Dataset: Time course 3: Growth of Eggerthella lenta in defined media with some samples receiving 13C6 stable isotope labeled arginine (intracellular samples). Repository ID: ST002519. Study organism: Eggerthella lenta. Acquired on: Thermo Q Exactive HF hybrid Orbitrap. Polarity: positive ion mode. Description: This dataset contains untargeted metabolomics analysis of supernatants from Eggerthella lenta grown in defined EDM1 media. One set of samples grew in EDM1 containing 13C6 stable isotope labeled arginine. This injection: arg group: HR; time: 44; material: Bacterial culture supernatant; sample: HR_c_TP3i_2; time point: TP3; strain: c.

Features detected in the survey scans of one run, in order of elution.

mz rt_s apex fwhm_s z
277.8603 200 4.9e4 80 -
494.8126 200 4.9e4 5 -
182.9396 200 6.9e4 21 -
109.0762 200 4.4e4 40 -
288.2898 200 3.9e4 11 -
214.1530 201 4.6e4 4 -
74.0929 201 8.3e4 5 -
377.9572 201 6.6e4 7 -
230.2477 201 5.3e4 12 -
237.0061 202 2.5e5 6 -
306.9019 202 4.9e4 14 -
181.1700 202 4.6e4 22 -
170.0813 202 2.3e5 21 -
214.0570 202 7.5e4 8 -
218.0911 202 4.6e4 40 -
214.0705 203 2.9e5 5 -
214.1122 203 1.7e5 4 -
214.1189 203 9.9e4 3 -
115.9642 203 9.5e4 16 -
196.1545 203 8.5e4 10 -
140.9668 203 6.1e4 7 -
170.1541 203 4.4e4 7 -
214.1482 204 2.9e5 14 -
182.9764 204 1.5e5 31 -
196.2199 204 8.7e4 36 -
99.0137 204 6.0e4 4 -
133.9270 204 5.2e4 31 -
74.1003 204 4.6e4 14 -
228.0082 204 4.2e4 5 -
462.1469 204 3.9e4 24 -
200.1642 205 1.3e5 12 -
196.1208 205 8.0e4 8 -
143.1544 205 4.0e4 24 -
141.9289 205 5.7e4 12 -
198.1769 206 2.6e5 21 -
142.9913 206 2.3e5 82 -
141.9534 206 1.7e5 6 -
196.1559 206 1.1e5 16 -
137.1076 206 7.6e4 10 -
142.1591 206 6.3e4 10 -
99.0136 206 5.7e4 7 -
77.9988 206 4.1e4 32 -
300.1989 206 3.2e5 6 2
214.1089 206 2.8e5 7 -
141.9691 206 7.9e4 22 -
214.1295 206 6.6e4 5 -
200.0742 206 4.5e4 5 -
214.0670 207 2.2e5 3 -
233.1219 207 5.5e4 44 -
214.0598 208 8.0e4 14 -
198.1737 208 7.1e4 6 -
232.1133 208 4.6e4 3 -
599.3902 208 4.3e4 5 -
217.0981 209 6.7e4 73 -
434.8219 209 4.7e4 7 -
268.1394 209 4.2e4 5 -
337.1212 209 3.9e4 10 -
214.0568 209 8.1e4 5 -
164.1071 209 6.0e4 33 -
74.0853 209 5.7e4 15 -
332.2433 209 4.0e4 5 -
196.1451 210 4.0e4 7 -
214.0635 211 1.3e5 4 -
214.1258 211 7.2e4 6 -
140.9666 211 4.6e4 11 -
141.9525 211 1.6e5 8 -
238.1233 211 7.4e4 6 -
141.9899 211 5.7e4 9 -
140.1435 211 5.4e4 9 -
318.2276 211 5.3e4 15 -
258.8859 211 4.4e4 8 -
274.2012 211 4.0e4 6 -
197.1677 212 1.1e5 31 -
214.0493 212 6.5e4 6 -
214.1327 212 5.2e4 6 -
99.0136 212 4.5e4 4 -
215.1050 212 8.4e4 4 -
214.1225 214 6.2e4 2 -
273.2535 214 5.3e4 8 -
210.1848 214 5.1e4 22 -
336.3115 214 4.3e4 14 -
126.1279 214 4.2e4 19 -
176.9597 215 4.3e4 10 -
214.1121 215 1.9e5 12 -
214.0338 216 2.6e5 5 -
214.1512 216 9.2e4 8 -
156.1385 217 4.0e5 8 1
215.1035 217 9.1e4 21 -
196.1177 217 6.0e4 13 -
99.0138 217 5.7e4 8 -
150.0551 217 4.7e4 13 -
151.0966 217 4.6e4 31 -
88.0758 218 6.6e5 32 -
61.0399 218 4.0e5 144 -
92.0370 218 4.0e5 7 -
141.9535 218 1.7e5 9 -
449.8143 218 4.8e4 20 -
183.0015 218 4.1e4 10 -
144.9755 219 5.6e4 9 -
196.1449 219 4.1e4 7 -
